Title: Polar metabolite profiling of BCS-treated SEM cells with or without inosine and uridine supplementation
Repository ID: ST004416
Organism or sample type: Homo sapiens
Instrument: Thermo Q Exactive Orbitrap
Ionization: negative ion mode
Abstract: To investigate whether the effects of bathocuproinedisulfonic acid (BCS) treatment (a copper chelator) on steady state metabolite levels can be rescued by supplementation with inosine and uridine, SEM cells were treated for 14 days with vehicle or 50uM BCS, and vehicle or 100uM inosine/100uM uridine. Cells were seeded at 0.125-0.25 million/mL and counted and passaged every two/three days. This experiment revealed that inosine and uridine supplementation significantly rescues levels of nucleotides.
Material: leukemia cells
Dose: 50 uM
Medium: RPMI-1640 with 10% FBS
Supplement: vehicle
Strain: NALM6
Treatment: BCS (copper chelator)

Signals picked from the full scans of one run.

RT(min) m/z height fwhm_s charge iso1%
4.01 244.974 9.3e6 93 - -
4.01 151.982 9.1e6 68 - -
4.01 215.995 7.6e6 93 - -
4.01 258.008 6.9e6 9 - -
4.01 275.972 6.6e6 89 - -
4.01 258.095 6.3e6 13 - -
4.01 171.016 6.2e6 85 - -
4.01 395.015 4.7e6 7 - -
4.03 139.991 2.9e7 25 - -
4.03 87.885 2.5e7 11 - -
4.03 274.980 1.0e7 92 - -
4.03 301.011 6.2e6 90 - -
4.05 155.994 1.4e7 67 - -
4.05 277.995 4.9e6 20 - -
4.05 152.986 3.5e6 18 - -
4.05 241.974 2.2e6 21 - -
4.05 261.989 2.0e6 17 - -
4.05 273.969 2.0e6 11 - -
4.05 178.988 2.0e6 18 - -
4.07 394.750 5.1e6 17 - -
4.07 111.996 4.0e6 65 - -
4.07 234.985 2.7e6 86 - -
4.09 135.988 7.2e6 54 - -
4.09 106.997 6.2e6 23 - -
4.09 213.982 4.1e6 8 - -
4.09 168.047 2.8e6 62 - -
4.11 198.991 1.5e7 95 - -
4.11 184.024 3.3e6 71 - -
4.11 353.974 2.8e6 59 - -
4.11 147.016 2.0e6 14 - -
4.13 395.995 2.8e6 6 - -
4.13 155.990 1.9e6 7 - -
4.15 110.992 5.5e7 10 - -
4.15 227.005 2.0e7 94 - -
4.15 242.982 1.9e7 97 - -
4.15 230.982 1.1e7 85 - -
4.15 199.983 9.0e6 98 - -
4.15 124.000 7.5e6 71 - -
4.15 87.997 7.4e6 28 - -
4.15 256.974 6.8e6 20 - -
4.15 306.971 3.2e6 8 - -
4.15 205.975 2.9e6 93 - -
4.17 257.981 3.2e9 97 1 13
4.17 138.987 4.3e8 98 - -
4.17 229.987 2.8e8 97 - -
4.17 273.976 6.5e7 95 - -
4.17 303.974 5.1e7 95 1 17
4.17 213.992 1.9e7 92 - -
4.17 201.993 6.4e6 85 - -
4.17 94.996 5.9e6 7 - -
4.17 176.019 2.2e6 7 - -
4.19 228.013 1.5e7 97 - -
4.19 153.994 1.4e7 10 1 11
4.19 216.979 8.7e6 92 - -
4.19 171.989 7.9e6 92 - -
4.19 174.003 3.8e6 74 - -
4.21 231.990 3.0e7 93 1 14
4.21 258.090 8.1e6 78 - -
4.21 398.956 6.3e6 79 - -
4.21 189.980 2.7e6 77 - -
4.21 233.977 2.3e6 33 - -
4.22 205.987 2.1e7 97 - -
4.22 138.991 6.2e6 12 - -
4.22 200.014 2.4e6 37 - -
4.24 174.985 2.3e7 89 - -
4.24 139.987 4.1e6 76 - -
4.24 229.016 2.5e6 89 - -
4.24 200.984 2.2e6 23 - -
4.26 197.987 1.6e8 102 - -
4.26 260.992 3.4e7 86 - -
4.26 94.996 5.1e6 6 - -
4.26 232.986 4.8e6 18 - -
4.26 152.985 3.5e6 34 - -
4.26 176.985 2.6e6 46 - -
4.26 235.978 2.2e6 13 - -
4.26 164.019 2.1e6 70 - -
4.26 138.970 2.1e6 72 - -
4.26 257.938 2.0e6 13 - -
4.28 87.885 2.9e7 14 - -
4.28 352.971 1.5e7 98 - -
4.28 258.000 9.8e6 94 - -
4.28 87.884 9.1e6 24 - -
4.28 395.000 8.8e6 84 - -
4.28 307.004 4.5e6 21 - -
4.28 197.481 3.7e6 37 - -
4.30 155.001 2.0e7 94 - -
4.30 151.982 8.5e6 11 - -
4.30 261.973 6.4e6 16 - -
4.32 307.989 7.2e7 92 - -
4.32 122.992 5.6e7 9 - -
4.32 261.996 7.0e6 55 - -
4.32 202.988 3.4e6 23 - -
4.32 155.990 2.0e6 12 - -
4.34 169.993 1.4e8 99 - -
4.34 110.993 5.7e7 8 - -
4.34 196.980 3.2e7 93 - -
4.34 233.982 2.0e7 87 - -
4.34 794.938 1.9e7 54 1 27
4.34 87.997 1.0e7 15 - -
4.34 257.873 7.8e6 40 - -
4.34 98.743 6.3e6 93 - -
4.34 395.995 3.4e6 15 - -
4.34 138.982 2.9e6 30 - -
4.34 188.985 2.9e6 71 - -
4.36 394.763 4.1e6 26 - -
4.36 234.970 2.9e6 89 - -
4.36 88.108 2.1e6 44 - -
4.36 108.004 2.0e6 57 - -
4.38 203.995 9.9e6 86 - -
4.38 225.997 5.1e6 62 - -
4.42 110.992 5.5e7 16 - -
4.42 124.995 1.2e7 106 - -
4.42 193.009 1.1e7 99 - -
4.42 308.990 7.3e6 95 - -
4.42 94.996 5.2e6 11 - -
4.42 395.007 4.6e6 63 - -
4.42 257.955 4.5e6 24 - -
4.42 394.915 4.2e6 10 - -
4.42 175.487 3.8e6 22 - -
4.42 206.991 3.2e6 68 - -
4.42 139.024 2.9e6 25 - -
4.42 173.008 2.7e6 28 - -
4.42 213.983 2.4e6 20 - -
4.42 140.992 2.3e6 39 - -
4.42 109.985 2.3e6 9 - -
4.44 122.992 5.5e7 9 - -
4.44 175.011 5.4e6 84 - -
4.44 201.022 4.0e6 84 - -
4.44 154.995 2.1e6 30 - -
4.45 153.998 3.0e8 95 - -
4.45 87.885 2.9e7 6 - -
4.45 257.993 2.0e7 95 - -
4.45 394.987 1.6e7 74 - -
4.45 394.757 6.6e6 49 - -
4.45 201.002 5.6e6 89 - -
4.45 307.000 3.4e6 21 - -
4.45 164.990 3.3e6 8 - -
4.45 243.985 2.8e6 75 - -
4.51 308.981 5.4e7 93 1 16
4.51 170.996 1.1e7 97 - -
4.51 106.997 6.0e6 17 - -
4.51 260.969 3.3e6 7 - -
4.51 233.977 2.0e6 24 - -
4.53 790.941 7.4e8 59 1 34
4.53 306.985 5.8e8 97 - -
4.53 395.968 4.9e8 98 - -
4.53 396.960 2.6e8 94 1 16
4.53 87.885 3.5e7 13 - -
4.53 394.938 2.1e7 100 - -
4.53 394.944 2.1e7 53 - -
4.53 88.107 4.1e6 46 - -
4.55 395.168 4.8e6 24 - -
4.55 134.008 3.3e6 22 - -
4.55 152.986 3.3e6 21 - -
4.57 276.988 2.7e7 80 - -
4.59 394.965 3.0e9 98 - -
4.59 87.997 1.0e7 15 - -
4.59 151.982 7.9e6 7 - -
4.59 791.017 5.0e6 39 - -
4.59 235.978 2.4e6 21 - -
4.61 110.992 5.3e7 20 - -
4.61 139.991 2.7e7 23 - -
4.61 140.983 2.0e7 5 - -
4.61 277.975 7.7e6 91 - -
4.61 257.870 7.6e6 11 - -
4.61 153.990 3.1e6 22 - -
4.61 202.988 2.3e6 13 - -
4.61 229.975 2.1e6 15 - -
4.61 155.977 2.1e6 21 - -
4.63 321.985 4.3e6 25 - -
4.63 305.978 2.4e6 23 - -
4.63 167.989 1.9e6 48 - -
4.65 153.994 1.4e7 28 - -
4.65 258.008 4.0e6 16 - -
4.65 395.015 3.6e6 16 - -
4.67 122.992 4.9e7 10 - -
4.67 155.994 1.4e7 25 - -
4.67 353.974 2.4e6 26 - -
4.67 257.935 2.1e6 9 - -
4.68 258.093 7.9e6 24 - -
4.68 226.009 6.5e6 14 - -
4.68 306.967 5.2e6 66 - -
4.68 584.977 3.9e6 13 - -
4.68 258.998 2.6e6 10 - -
4.68 207.983 2.4e6 26 - -
4.70 151.982 7.8e6 9 - -
4.70 257.959 5.4e6 87 - -
4.70 261.973 4.9e6 15 - -
4.70 154.998 3.2e6 86 - -
4.70 138.993 2.7e6 13 - -
4.72 202.014 2.0e6 15 - -
4.76 257.870 4.1e6 7 - -
4.80 130.089 8.8e6 16 - -
4.80 129.021 2.9e6 14 - -
4.80 137.106 2.5e6 9 - -
4.82 139.991 1.3e7 20 - -
4.82 147.031 2.6e6 21 - -
4.82 275.013 2.5e6 20 - -
4.82 492.931 2.1e6 7 - -
4.86 106.997 2.2e6 15 - -
